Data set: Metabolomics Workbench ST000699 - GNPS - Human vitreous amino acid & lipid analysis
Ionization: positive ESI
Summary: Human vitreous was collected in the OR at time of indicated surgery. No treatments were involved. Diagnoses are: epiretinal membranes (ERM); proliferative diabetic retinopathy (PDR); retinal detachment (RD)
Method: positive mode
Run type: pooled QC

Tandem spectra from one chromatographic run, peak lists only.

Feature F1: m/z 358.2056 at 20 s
89.0552  7 / 98.9688  4 / 103.0333  10 / 133.0794  11 / 191.0796  4 / 228.0772  5 / 229.0301  6 / 235.1015  4 / 256.9504  34 / 274.9582  14 / 295.1600  8 / 323.1522  4 / 341.0750  100 / 341.1613  62

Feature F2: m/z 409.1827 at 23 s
80.9488  2 / 104.9923  5 / 112.8949  2 / 162.9497  1 / 186.9952  7 / 244.9531  15 / 268.8309  2 / 268.9969  11 / 276.8968  1 / 327.0390  1 / 350.9654  1 / 391.1474  1 / 392.3067  1 / 409.1825  100

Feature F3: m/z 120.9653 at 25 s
61.0464  11 / 61.0688  93 / 61.0815  19 / 79.9913  25 / 120.9680  100

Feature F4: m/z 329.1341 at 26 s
78.9607  2 / 121.0009  5 / 164.9269  2 / 164.9915  5 / 210.1267  3 / 229.1073  2 / 242.9612  10 / 247.0085  5 / 247.0690  5 / 253.0021  1 / 268.9548  2 / 285.0166  5 / 312.1917  3 / 329.1367  100

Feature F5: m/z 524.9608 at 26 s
136.9383  9 / 180.9673  6 / 202.9659  6 / 258.9390  10 / 262.9790  9 / 274.9074  4 / 278.8959  6 / 278.9557  25 / 344.9821  14 / 360.8766  4 / 360.9598  100 / 438.9156  11 / 442.9538  7 / 524.9647  33

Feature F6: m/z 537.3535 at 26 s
202.9687  3 / 242.9591  1 / 281.0680  2 / 281.1605  2 / 284.9736  4 / 291.0880  2 / 295.0036  3 / 337.0968  1 / 366.9746  3 / 425.1327  4 / 477.1762  7 / 477.2055  3 / 519.0883  2 / 537.3526  100

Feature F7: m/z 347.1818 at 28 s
62.9841  2 / 136.9364  2 / 136.9752  4 / 138.9716  3 / 166.9529  2 / 220.9709  9 / 258.9735  2 / 264.9801  2 / 265.1339  12 / 287.1199  2 / 287.1536  2 / 301.1144  2 / 302.9729  9 / 347.1816  100

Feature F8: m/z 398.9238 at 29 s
136.9404  72 / 218.9403  30 / 233.0742  14 / 256.9622  24 / 256.9763  18 / 300.9471  49 / 316.9200  52 / 317.0530  52 / 317.0699  20 / 317.0826  27 / 336.7743  17 / 338.9640  100 / 338.9864  12 / 356.9794  13

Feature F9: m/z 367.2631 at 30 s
59.0501  15 / 89.1186  19 / 98.9831  26 / 115.0752  14 / 202.9671  38 / 220.9692  39 / 247.0039  41 / 263.0163  11 / 279.0986  11 / 280.1004  22 / 284.9748  100 / 285.1089  22 / 350.1515  12 / 367.2610  38

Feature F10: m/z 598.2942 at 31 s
167.9898  3 / 194.0094  5 / 195.1262  5 / 212.0200  46 / 212.1189  100 / 212.1459  5 / 212.1741  3 / 387.1786  4 / 404.2004  9 / 409.1713  4 / 410.1611  6 / 538.1631  3 / 553.9154  5 / 598.2993  18

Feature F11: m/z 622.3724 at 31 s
105.0694  3 / 203.1411  2 / 219.1744  100 / 267.1237  3 / 387.1808  26 / 404.2099  7 / 409.1588  4 / 622.3729  97

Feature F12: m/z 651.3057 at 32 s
119.0853  20 / 219.1737  100 / 220.1805  54 / 264.1780  9 / 264.1918  9 / 265.1324  12 / 265.2226  18 / 387.1784  4 / 409.1588  75 / 415.2066  22 / 416.2168  13 / 425.1361  78 / 437.1968  17 / 453.1659  39

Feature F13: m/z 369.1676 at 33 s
69.0384  6 / 74.0989  2 / 101.0638  17 / 105.0715  100 / 123.1173  5 / 128.9532  3 / 142.0792  11 / 199.1793  10 / 218.8952  26 / 221.0054  46 / 287.1574  8 / 306.9280  17 / 309.0395  13 / 369.1700  100

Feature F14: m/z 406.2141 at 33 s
94.0762  2 / 105.0703  22 / 106.0749  12 / 107.0760  3 / 121.0648  14 / 122.0692  7 / 123.0703  5 / 268.1265  4 / 269.1259  7 / 283.1029  3 / 371.1768  3 / 388.1890  4 / 389.1861  100 / 406.2126  22

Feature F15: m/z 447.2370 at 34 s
59.0650  16 / 59.0724  7 / 60.0659  5 / 108.0879  3 / 119.0841  18 / 120.0887  7 / 133.0664  4 / 327.2521  4 / 388.1998  4 / 416.2143  17 / 416.2256  8 / 416.2461  4 / 430.1930  18 / 447.2403  100

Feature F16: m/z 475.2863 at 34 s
59.0627  100 / 60.0652  14 / 88.1123  65 / 89.1154  19 / 119.0835  8 / 120.0895  6 / 135.0809  7 / 274.9736  15 / 387.1756  10 / 387.1893  7 / 414.9485  12 / 416.2052  7 / 416.2231  7 / 473.7342  5

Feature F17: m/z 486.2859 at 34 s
88.1084  11 / 89.0689  11 / 100.1121  23 / 100.1217  5 / 105.0741  3 / 124.9910  9 / 133.0892  17 / 187.1675  9 / 371.2231  16 / 371.2331  14 / 387.1786  3 / 469.3313  71 / 469.3562  4 / 486.2831  100

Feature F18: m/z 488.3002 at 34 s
57.0726  3 / 74.0989  13 / 102.1274  8 / 109.1040  3 / 119.0834  5 / 127.1114  8 / 155.1449  2 / 299.2200  7 / 327.2186  3 / 327.2512  100 / 355.2789  4 / 355.2970  2 / 415.2086  4 / 488.2981  64

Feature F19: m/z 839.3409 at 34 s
425.1361  25 / 453.1678  100 / 839.3386  12

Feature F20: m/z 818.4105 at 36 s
119.0855  11 / 135.0800  3 / 281.1381  6 / 387.1798  24 / 404.2068  14 / 415.2113  100 / 432.2381  48 / 818.4085  20

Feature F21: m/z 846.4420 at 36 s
119.0862  13 / 135.0808  5 / 281.1393  11 / 295.1182  3 / 397.2011  3 / 415.2111  100 / 432.2379  40 / 846.4407  14

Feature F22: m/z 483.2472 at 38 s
69.0465  44 / 69.0693  1 / 107.0915  3 / 119.0871  22 / 135.0807  5 / 309.2242  2 / 415.2105  36 / 423.2275  4 / 481.7067  3 / 483.2503  100

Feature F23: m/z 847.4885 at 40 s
119.0862  16 / 120.0893  5 / 135.0810  5 / 281.1392  10 / 282.1424  5 / 295.1171  3 / 398.2049  2 / 415.2114  100 / 416.2159  95 / 432.2383  42 / 433.2429  41

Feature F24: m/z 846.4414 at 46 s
119.0863  10 / 135.0808  3 / 281.1389  7 / 415.2118  100 / 432.2387  31 / 846.4430  11

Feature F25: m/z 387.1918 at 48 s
57.0729  3 / 83.0515  6 / 175.0152  45 / 227.0470  4 / 231.0806  8 / 257.0605  4 / 258.0653  6 / 275.0675  11 / 313.1185  13 / 314.1234  45 / 330.0641  4 / 331.1310  100 / 370.1862  62 / 387.1946  93

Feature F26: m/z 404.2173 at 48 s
175.0155  19 / 231.0764  4 / 275.0676  7 / 331.1303  73 / 387.1934  100 / 404.2187  6

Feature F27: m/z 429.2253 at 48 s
59.0640  10 / 119.0856  100 / 133.0677  8 / 133.0997  59 / 135.0806  4 / 149.0948  9 / 257.0527  5 / 309.0669  8 / 309.1768  8 / 313.1183  25 / 369.1809  34 / 412.1932  12 / 429.2265  98

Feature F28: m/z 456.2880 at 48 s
59.0628  5 / 88.1129  100 / 89.0630  10 / 133.0864  4 / 177.1073  3 / 201.1888  3 / 221.1300  3 / 256.9712  5 / 327.2039  24 / 439.3254  46 / 456.2875  99

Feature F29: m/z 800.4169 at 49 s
119.0855  10 / 135.0813  2 / 281.1373  7 / 313.1189  14 / 369.1813  57 / 386.2080  23 / 413.8755  3 / 415.2101  100 / 432.2394  31 / 800.4189  19

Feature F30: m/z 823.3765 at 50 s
409.1735  26 / 415.2187  2 / 437.1927  100 / 438.1969  3 / 823.3765  47
